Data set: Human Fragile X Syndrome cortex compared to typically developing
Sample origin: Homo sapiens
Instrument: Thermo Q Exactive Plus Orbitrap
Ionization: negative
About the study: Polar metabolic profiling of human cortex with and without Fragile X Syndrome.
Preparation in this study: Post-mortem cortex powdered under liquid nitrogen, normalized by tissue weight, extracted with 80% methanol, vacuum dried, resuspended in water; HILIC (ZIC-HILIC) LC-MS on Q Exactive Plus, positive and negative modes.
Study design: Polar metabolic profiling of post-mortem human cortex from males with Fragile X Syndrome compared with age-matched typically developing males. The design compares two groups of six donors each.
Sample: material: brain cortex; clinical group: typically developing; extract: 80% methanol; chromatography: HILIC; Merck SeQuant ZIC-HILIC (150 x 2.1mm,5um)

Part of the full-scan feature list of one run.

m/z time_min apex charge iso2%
551.002 2.05 4.2e4 - -
647.317 2.06 2.7e5 3 -
243.124 2.06 2.1e5 - -
383.193 2.06 1.8e5 - -
618.051 2.06 1.7e5 2 -
273.128 2.06 1.5e5 - -
637.973 2.06 1.4e5 3 -
617.800 2.06 1.3e5 2 -
339.166 2.06 1.3e5 - -
558.511 2.06 1.2e5 - -
417.214 2.06 1.2e5 - -
558.261 2.06 1.1e5 2 -
344.118 2.06 1.0e5 - -
299.150 2.06 9.9e4 - -
291.145 2.06 8.6e4 - -
525.272 2.06 7.1e4 - -
401.218 2.06 7.0e4 - -
479.302 2.06 6.7e4 - -
257.176 2.06 6.3e4 - -
609.313 2.06 6.2e4 - -
315.182 2.06 6.2e4 - -
304.153 2.06 6.0e4 - -
250.109 2.06 5.8e4 - -
403.198 2.06 5.7e4 - -
628.302 2.06 5.5e4 2 -
300.193 2.06 5.2e4 - -
325.202 2.06 5.1e4 - -
357.192 2.06 5.0e4 - -
373.187 2.06 5.0e4 - -
275.150 2.06 4.5e4 - -
389.183 2.06 4.4e4 - -
276.128 2.06 4.3e4 - -
231.124 2.06 4.3e4 - -
402.159 2.06 4.2e4 - -
393.194 2.06 4.1e4 - -
313.130 2.06 4.1e4 - -
359.208 2.06 4.1e4 - -
311.187 2.06 3.8e4 - -
342.102 2.06 3.7e4 - -
400.144 2.06 3.7e4 - -
313.202 2.06 3.7e4 - -
387.239 2.06 3.6e4 - -
403.234 2.06 3.5e4 - -
371.172 2.06 3.4e4 - -
397.246 2.06 3.2e4 - -
409.190 2.06 3.2e4 - -
397.187 2.06 3.1e4 - -
359.172 2.06 3.0e4 - -
341.161 2.06 3.0e4 - -
269.103 2.06 3.0e4 - -
271.192 2.06 2.9e4 - -
206.082 2.07 1.9e5 - -
227.140 2.07 1.9e5 - -
971.981 2.07 1.0e5 - -
359.111 2.07 9.7e4 - -
275.104 2.07 9.2e4 - -
255.135 2.07 9.1e4 - -
243.135 2.07 8.4e4 - -
306.077 2.07 7.8e4 - -
261.124 2.07 7.6e4 - -
243.160 2.07 7.1e4 - -
302.143 2.07 6.3e4 - -
138.055 2.07 6.2e4 - -
484.278 2.07 6.0e4 1 -
281.151 2.07 4.9e4 - -
293.151 2.07 4.8e4 - -
551.504 2.07 4.7e4 - -
286.178 2.07 4.1e4 - -
346.133 2.07 4.0e4 - -
227.092 2.07 4.0e4 - -
369.156 2.07 3.6e4 - -
499.153 2.07 3.3e4 - -
277.130 2.07 3.2e4 - -
349.187 2.07 3.2e4 - -
258.081 2.07 3.1e4 - -
263.060 2.07 3.1e4 - -
259.130 2.07 3.0e4 - -
432.181 2.08 1.4e5 1 -
570.169 2.08 6.9e4 2 -
379.777 2.08 5.0e4 3 -
539.251 2.08 4.4e4 - -
366.215 2.08 4.2e4 - -
555.316 2.08 3.0e4 - -
140.107 2.10 2.2e5 - -
226.108 2.10 3.3e4 - -
295.140 2.10 3.1e4 - -
241.119 2.10 1.9e5 - -
90.008 2.12 1.9e5 - -
114.055 2.12 1.8e5 - -
145.051 2.12 9.0e4 - -
121.051 2.12 5.6e4 - -
189.010 2.12 4.3e4 - -
96.968 2.12 3.0e4 - -
182.045 2.15 1.9e5 - -
120.900 2.15 1.3e5 - -
122.096 2.15 5.9e4 - -
130.040 2.15 5.7e4 - -
242.123 2.15 3.0e4 - -
116.906 2.17 3.4e5 - -
118.903 2.17 3.3e5 - -
